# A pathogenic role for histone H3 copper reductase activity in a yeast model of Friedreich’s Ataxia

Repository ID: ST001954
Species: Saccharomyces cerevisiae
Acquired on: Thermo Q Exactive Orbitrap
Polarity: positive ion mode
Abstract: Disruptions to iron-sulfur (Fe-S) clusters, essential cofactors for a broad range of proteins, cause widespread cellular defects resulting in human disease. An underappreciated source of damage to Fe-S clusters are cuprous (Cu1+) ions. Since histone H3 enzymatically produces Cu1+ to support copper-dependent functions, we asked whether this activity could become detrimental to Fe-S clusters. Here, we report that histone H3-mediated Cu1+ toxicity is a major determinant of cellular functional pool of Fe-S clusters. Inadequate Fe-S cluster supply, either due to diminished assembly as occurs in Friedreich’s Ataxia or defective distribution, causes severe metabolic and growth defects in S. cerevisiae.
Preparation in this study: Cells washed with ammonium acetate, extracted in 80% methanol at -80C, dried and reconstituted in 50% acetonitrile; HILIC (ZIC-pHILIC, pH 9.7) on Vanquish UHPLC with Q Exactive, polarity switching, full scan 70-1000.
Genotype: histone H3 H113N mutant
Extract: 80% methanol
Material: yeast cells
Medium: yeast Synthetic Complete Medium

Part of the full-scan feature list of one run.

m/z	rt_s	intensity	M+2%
422.1923	353	1.5e5	-
438.2344	356	5.4e5	-
370.1330	356	3.2e5	-
332.9917	356	2.1e5	-
106.0503	356	2.0e5	-
529.4797	356	1.2e5	-
190.1206	359	1.3e6	-
377.2038	359	7.9e5	-
424.1798	359	7.2e5	-
364.1532	359	4.2e5	-
399.1850	359	3.7e5	-
408.2062	359	3.7e5	-
471.2842	359	3.3e5	-
444.2813	359	3.2e5	-
138.0527	359	2.6e5	-
345.2240	359	2.1e5	-
189.1943	362	1.0e6	-
84.0812	362	7.7e5	-
84.0798	362	3.7e5	-
191.1027	362	2.8e5	-
357.1762	362	2.5e5	-
494.1964	362	2.4e5	-
280.0998	362	2.2e5	-
399.2084	362	2.1e5	-
116.0792	365	1.4e6	-
472.2151	365	1.1e6	-
117.0711	365	1.0e6	-
227.0792	365	6.9e5	-
497.4794	365	6.4e5	-
400.2107	365	6.3e5	-
189.1060	365	5.4e5	-
317.2181	365	4.7e5	-
399.1622	365	4.2e5	-
70.0638	365	1.9e5	-
71.0735	365	1.3e5	-
189.1113	368	1.1e6	-
189.1042	368	9.8e5	-
189.1409	368	7.5e5	-
189.1479	368	6.9e5	-
189.1373	368	6.7e5	-
189.1088	368	6.3e5	-
157.0974	368	6.2e5	-
179.0488	368	5.3e5	-
428.2614	368	3.9e5	-
405.2340	368	1.4e5	-
176.0276	370	1.3e6	-
122.0811	370	1.3e6	-
84.0815	370	1.3e6	-
146.0811	370	1.0e6	-
221.1133	370	1.0e6	-
147.1128	370	7.2e5	-
155.0451	370	4.3e5	-
74.0231	370	3.0e5	-
378.1327	370	2.7e5	-
84.0444	370	2.1e5	-
348.1763	373	7.9e5	-
398.2032	373	3.1e5	-
218.1135	376	1.5e6	-
413.2028	376	1.0e6	-
182.1481	376	9.0e5	-
225.1236	376	7.8e5	-
340.1500	376	6.6e5	-
361.2081	376	5.0e5	-
179.0815	376	4.7e5	-
344.1338	376	3.5e5	-
136.0427	376	2.9e5	-
183.0782	379	1.5e6	-
162.0550	379	1.3e6	-
256.0927	379	1.2e6	-
274.1394	379	1.1e6	-
154.0499	379	1.1e6	-
247.0689	379	1.0e6	-
118.0653	379	7.5e5	-
223.1076	379	7.4e5	-
249.2434	379	7.3e5	-
226.0844	379	6.4e5	-
400.2551	379	3.2e5	-
167.0928	379	3.0e5	-
421.1745	379	2.7e5	-
314.1456	379	2.2e5	-
73.0280	379	1.6e5	-
133.0494	382	1.0e6	-
393.1688	382	7.7e5	-
224.0586	382	7.7e5	-
374.2396	382	6.6e5	-
253.0818	382	5.6e5	-
160.1333	382	3.1e5	-
124.0542	382	2.7e5	-
224.1126	382	2.6e5	-
282.0776	382	2.1e5	-
202.1802	382	2.0e5	-
256.0634	385	8.6e5	-
174.0763	385	5.5e5	-
246.1448	385	5.2e5	-
388.1446	385	3.7e5	-
256.0594	385	3.7e5	-
258.1081	385	3.7e5	-
256.0441	385	3.6e5	-
458.2601	385	3.3e5	-
341.1564	385	2.2e5	-
